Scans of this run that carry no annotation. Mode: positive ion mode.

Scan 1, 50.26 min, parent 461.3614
85.0691:358 99.0934:390 141.1324:732 149.0126:325 155.0715:526 289.0934:999 302.2472:67 303.2375:776 307.2571:208 321.3687:322 401.3072:46 429.3537:47 443.4568:113 444.1018:79 445.1032:603 453.0211:49

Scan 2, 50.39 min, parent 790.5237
184.0279:69 604.7126:50 605.6801:316 647.6556:82 648.6718:168 649.6374:999

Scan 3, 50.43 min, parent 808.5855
184.0117:999 184.9765:121 623.5751:101 625.6584:41 649.6649:64 667.6949:234 747.6475:67 748.6816:73 749.6414:155 790.7000:200

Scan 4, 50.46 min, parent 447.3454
85.0857:236 99.0524:204 141.0548:783 148.9218:89 289.1123:999 307.1543:350 405.4040:67 431.1399:291

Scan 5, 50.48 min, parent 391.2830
71.0123:90 113.0367:238 148.9427:999 166.9260:235 261.1845:105 279.0911:877

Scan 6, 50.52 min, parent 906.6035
485.3243:146 583.7260:130 590.6085:148 599.6646:136 604.6167:257 606.6497:303 617.7737:131 623.3710:169 626.8345:179 627.7346:999 651.7402:568 663.7052:121 734.5508:159 765.6754:122 766.5831:127 775.6051:220 788.7922:169 846.3662:459 848.6610:617 874.7827:565 888.7024:770 889.7327:174

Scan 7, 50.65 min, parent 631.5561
163.1244:203 164.1118:108 175.0429:139 176.1414:101 189.2278:141 203.2074:112 267.2222:161 271.2108:100 272.3410:177 289.3114:178 290.2754:238 291.3213:102 328.3393:108 341.3869:138 342.3155:198 345.4199:469 346.3420:999 347.3468:477 538.5847:107 557.6949:179 612.8154:94 613.6863:180

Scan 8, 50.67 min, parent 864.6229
184.1089:159 496.4940:42 540.6766:89 568.3474:440 653.6366:128 665.5441:43 679.5991:999 681.5301:94 723.6133:65 779.6409:42 782.7371:57 804.7361:86 805.6359:66 806.7947:774 832.7418:154 846.7382:89 847.6049:62

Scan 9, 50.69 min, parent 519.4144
231.1273:50 252.1835:45 268.2683:43 335.3422:48 373.4229:49 409.5013:47 458.2546:49 459.4019:89 461.6526:134 483.2740:95 484.4554:153 487.4854:71 491.5573:56 501.5503:999 502.4344:181 503.4374:112

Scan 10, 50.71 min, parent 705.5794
184.0732:999 185.0768:255 186.0775:103

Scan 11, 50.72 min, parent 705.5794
183.9875:999 184.9895:245 185.9698:84 686.6421:64 687.6650:102

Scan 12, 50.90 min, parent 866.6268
184.0658:145 480.4017:41 552.2915:41 568.6091:95 569.5607:102 570.5728:327 614.3043:93 654.7707:52 667.7607:40 680.8576:56 681.7440:415 683.6026:112 696.1040:92 724.2514:94 725.9820:86 780.9515:53 807.7441:156 808.7792:999 834.8027:167 848.9382:129

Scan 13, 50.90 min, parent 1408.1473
98.9840:51 124.9998:133 184.0732:999 185.0768:115

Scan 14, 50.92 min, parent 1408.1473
703.6661:900 704.6611:999 705.6707:194 886.7506:554 887.7548:761 888.7471:168

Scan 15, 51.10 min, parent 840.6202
184.1059:175 544.4961:44 570.4329:124 653.7274:123 654.7296:207 655.6870:999 728.7641:44 781.5444:145 782.7924:735 808.8135:73 822.7026:52

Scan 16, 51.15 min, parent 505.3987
133.0619:110 149.0569:144 151.1153:127 179.1389:129 184.1021:168 207.1967:106 225.2590:177 245.2527:110 254.9830:112 277.2656:999 307.3804:121 351.3764:149 364.4149:320 407.4273:171 412.3502:114 445.5445:368 446.8181:211 447.4634:419 473.4236:117 477.5816:124 488.5386:479 496.6604:207

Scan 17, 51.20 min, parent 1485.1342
703.7338:457 782.1060:43 782.7572:825 796.7577:82 965.7544:999

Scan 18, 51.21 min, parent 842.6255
184.0126:357 482.4225:58 544.5071:52 546.4325:635 554.4264:67 571.5809:106 572.4844:999 623.6078:499 627.6924:154 655.8301:126 656.6768:78 657.7758:491 659.5898:120 701.7297:76 755.7505:49 757.5525:78 783.5361:328 784.6403:494 799.2667:41 804.7619:84 810.7015:377 824.6631:383

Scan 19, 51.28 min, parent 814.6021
184.0088:252 544.4025:588 627.6481:78 628.7085:163 629.6716:999 673.6553:403 674.5931:80 754.6273:101 755.6338:162 756.6596:66 782.6678:237 796.7789:58

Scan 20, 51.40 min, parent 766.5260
184.0002:215 496.4027:65 623.6580:86 624.6674:299 625.6206:999 707.5709:170

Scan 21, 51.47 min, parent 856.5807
184.0313:999 673.7286:65 769.7266:140 797.7079:253 838.5380:79

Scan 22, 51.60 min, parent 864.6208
184.0731:999 266.0640:81 443.2522:60 502.3293:771 525.2455:57 526.3171:87 584.3223:136 599.5079:101 681.5375:117 745.4619:69 804.5398:164

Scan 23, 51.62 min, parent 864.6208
184.0538:65 502.4103:999 540.7175:185 568.6047:75 584.5247:416 599.5354:263 653.7423:85 679.6920:730 681.6829:77 777.9250:45 779.7179:51 804.6857:689 805.6992:410 806.6976:722 832.8493:100 846.6542:234 847.7623:41

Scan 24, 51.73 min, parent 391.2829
113.0866:217 148.9693:999 166.9958:258 261.0162:120 279.1444:904

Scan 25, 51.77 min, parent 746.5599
184.0129:999 185.0273:218 185.9960:78 339.3321:154 362.3258:184 385.3493:80 605.6696:66 621.6335:42 622.6093:329 728.6742:81

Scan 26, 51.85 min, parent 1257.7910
616.3800:119 804.8532:68 812.7571:64 828.7646:44 933.9427:70 966.8969:999 1039.4830:50 1054.7469:51 1164.6938:43 1213.8835:42 1222.1217:86 1240.0215:74

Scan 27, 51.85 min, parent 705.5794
184.0730:999 185.0767:279 186.0775:117

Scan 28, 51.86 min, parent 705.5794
184.0034:999 185.0079:295 186.0262:121 687.6714:149

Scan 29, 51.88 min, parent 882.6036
184.0869:517 502.4973:238 504.4649:428 573.5098:238 577.6667:227 598.6363:261 602.6353:318 626.4293:420 627.8098:320 741.7130:202 765.8752:265 782.8304:197 795.6248:488 796.9496:200 821.2042:195 822.8038:999 823.6694:455 824.8763:684 850.7987:205 851.9192:342 864.0612:270 864.8271:790

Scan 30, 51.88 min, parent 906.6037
104.1077:49 106.0302:45 124.9350:46 124.9996:65 148.8286:46 164.8848:42 171.2097:43 183.9479:45 184.0730:999 289.8711:53 308.0043:231 337.2221:47 337.8101:44 430.3763:52 502.3283:534 503.3307:82 504.3343:51 507.1670:46 626.2616:93 627.5286:58 690.7054:50 846.4880:87

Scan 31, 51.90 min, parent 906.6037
308.0957:60 502.4442:715 503.4549:48 504.3694:75 536.3145:49 586.3885:42 599.6652:69 605.6624:69 606.5880:55 626.4421:475 627.6265:91 846.5929:999 847.6724:130 848.6194:318 887.9739:49 889.0535:162

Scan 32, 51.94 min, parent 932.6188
280.1299:43 287.0703:87 340.9392:49 599.7190:105 611.7992:116 627.7798:48 628.5591:59 629.7047:92 651.6000:46 653.5061:44 673.7045:46 850.2324:53 874.7049:999 900.7980:41 914.7979:326

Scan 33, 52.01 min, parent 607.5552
135.1188:115 136.0411:67 137.1110:103 149.1288:103 151.1451:134 152.0475:72 247.2863:234 248.2648:262 249.2299:109 250.2406:85 265.2223:821 266.2669:999 267.2638:560 268.2305:320 321.1995:149 322.2928:163 323.3093:132 324.3949:102 532.6653:151 533.6338:175 551.3840:67 589.5692:111

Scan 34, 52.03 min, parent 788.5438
184.0331:211 603.7001:999 647.6300:134

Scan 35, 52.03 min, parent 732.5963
184.0732:999 185.0768:294 186.0776:231

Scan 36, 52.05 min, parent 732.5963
184.0233:999 185.0431:350 186.0223:237 714.7378:166

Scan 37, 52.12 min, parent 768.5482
184.0208:999 361.2904:43 377.2953:65 514.3522:41 584.6315:43 627.6433:795 708.6037:208 709.6749:282 736.6005:439 750.5583:136

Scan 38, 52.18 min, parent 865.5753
183.9020:43 502.5193:78 550.3707:46 568.3658:999 570.4397:130 681.6916:163 806.7255:118 807.6703:49 808.6082:57 834.7507:251 848.7429:54

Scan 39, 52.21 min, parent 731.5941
183.9798:999 184.9801:275 186.0030:107 713.6693:148

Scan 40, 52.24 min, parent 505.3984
143.0120:136 184.1266:199 198.2224:114 277.3143:663 283.2648:78 317.1843:77 341.3673:118 349.4330:73 351.3586:69 363.2816:99 373.3526:89 391.4820:136 401.4018:93 445.4024:190 447.5069:319 449.4626:87 451.5141:104 477.6580:68 486.7155:153 487.5944:999 488.6899:229 497.3452:282

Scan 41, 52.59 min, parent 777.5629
184.0431:290 185.1563:43 339.4102:44 341.3943:46 392.3654:41 578.7559:194 591.7294:110 592.7128:999 595.6486:158 605.7043:438 636.5751:344 653.9117:47 654.7346:46 718.6540:253 719.6817:390 759.7601:122

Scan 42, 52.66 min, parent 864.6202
651.7297:62 679.7424:442 732.7858:95 733.6590:539 804.7547:47 805.7089:139 806.6608:999

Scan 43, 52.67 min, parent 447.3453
85.0406:280 99.0630:219 141.0742:878 148.9736:81 289.1382:999 307.1833:451

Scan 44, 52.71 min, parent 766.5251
184.0268:469 184.9941:64 623.6429:83 624.6689:255 625.6329:999 707.6023:73

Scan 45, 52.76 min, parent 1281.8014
482.9316:112 522.0660:133 574.7772:116 592.8024:212 625.8151:165 664.7668:91 675.7698:85 736.9572:142 762.8453:220 766.5552:212 784.4996:182 826.7321:102 828.5453:303 899.0449:341 969.6938:202 1060.8761:999 1133.5735:135 1137.6403:140 1223.0359:206 1238.9923:217 1263.0685:104 1264.2448:712

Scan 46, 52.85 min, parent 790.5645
184.0191:999 526.4471:107 605.6649:839 649.6911:584 732.7195:284

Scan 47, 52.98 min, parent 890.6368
462.5554:65 502.5618:45 530.5768:44 548.7870:52 550.4672:45 634.2993:41 705.8346:226 707.6954:403 708.6525:65 758.7449:195 759.8115:999 815.9604:49 830.7627:135 831.5721:410 832.8317:627 872.8589:152 873.8190:50

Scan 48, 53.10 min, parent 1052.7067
264.2436:48 548.6292:693 566.7003:82 710.8193:81 728.8745:56 872.8566:239 890.9316:155 1034.9395:999

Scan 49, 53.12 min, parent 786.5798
124.9998:44 184.0732:999 185.0768:280 186.0776:269 187.0810:51 645.4856:52

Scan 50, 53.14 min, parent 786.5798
184.0171:999 184.9975:340 186.0086:258 645.6272:223 727.6124:121 743.5968:267

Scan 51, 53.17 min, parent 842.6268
544.4351:128 655.6966:88 656.7320:157 657.7389:999 782.5428:60

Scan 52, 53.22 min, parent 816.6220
183.9888:719 552.5284:54 603.6383:51 605.7080:59 629.6874:100 630.6682:104 631.6518:999 675.7005:118 718.6710:150 757.7632:59 758.7636:238 798.7653:61

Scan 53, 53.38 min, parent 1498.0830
739.6823:80 740.7375:999 754.7568:164 758.7392:871 772.8204:92 941.8622:57 1439.3108:46

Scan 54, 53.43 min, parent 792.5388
183.9990:210 649.6369:95 650.6773:439 651.6188:999

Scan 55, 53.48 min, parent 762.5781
120.9661:76 164.0084:110 184.0733:999 185.0769:357 186.0777:342 187.0812:74 599.5034:68 621.4858:240

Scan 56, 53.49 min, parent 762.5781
184.0015:702 185.0156:313 186.0093:259 186.9994:53 621.6124:999 639.6627:58 719.5910:970

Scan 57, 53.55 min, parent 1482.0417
599.7116:299 600.7734:675 601.6827:414 720.9922:146 721.8011:918 722.7489:744 723.8782:586 724.7957:256 739.6468:233 741.4845:703 742.5582:638 758.8446:278 759.7390:461 760.7661:999 761.6549:165 762.7156:257 774.9122:183 882.7720:117 884.1885:110 907.0724:214 907.8666:239 1464.2791:167

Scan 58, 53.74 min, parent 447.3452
85.0788:252 99.0352:191 141.0661:785 148.9575:97 289.0960:999 307.1723:436

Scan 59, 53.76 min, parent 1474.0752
380.3893:70 690.7343:487 691.9113:112 704.6337:64 714.8125:42 715.7638:110 716.7435:339 732.8474:43 733.7363:113 734.8265:71 742.6955:74 754.8278:57 758.8416:340 772.8555:59 773.7985:104 782.7233:86 784.7948:999 873.6038:80 967.8135:101 968.7009:45 1415.4152:99 1456.0964:88

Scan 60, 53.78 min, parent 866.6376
96.9409:43 125.0014:59 184.0729:999 266.0636:79 365.2314:41 430.4034:42 502.3271:280 504.3440:250 526.3243:61 569.7946:44 601.5193:61 681.5766:197 683.3993:793 683.5508:52 700.5293:45 747.4878:51 806.5533:99 823.1412:48

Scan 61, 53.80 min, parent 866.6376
502.3592:84 504.4974:126 568.4639:49 586.4802:47 627.5731:83 681.6811:999 683.5360:71 725.7257:130 806.7228:245 807.6341:161 808.7538:461

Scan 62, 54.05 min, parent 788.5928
120.9661:52 164.0084:100 184.0733:999 185.0768:312 186.0776:278 187.0810:50 625.5192:60 647.5010:249

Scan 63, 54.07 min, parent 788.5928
184.0474:946 185.0007:350 186.0102:222 647.6456:999 665.6896:70 745.5989:981

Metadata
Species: Papio anubis
Acquired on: LTQ Orbitrap Velos (Thermo Scientific)
Study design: Study of how moderate maternal nutrient restriction causing intrauterine growth restriction affects fetal baboon cardiac tissue. Lipidomics of fetal heart tissue was done, with fetuses from control-fed or 70% diet-restricted mothers.
Material: fetal cardiac tissue
Project: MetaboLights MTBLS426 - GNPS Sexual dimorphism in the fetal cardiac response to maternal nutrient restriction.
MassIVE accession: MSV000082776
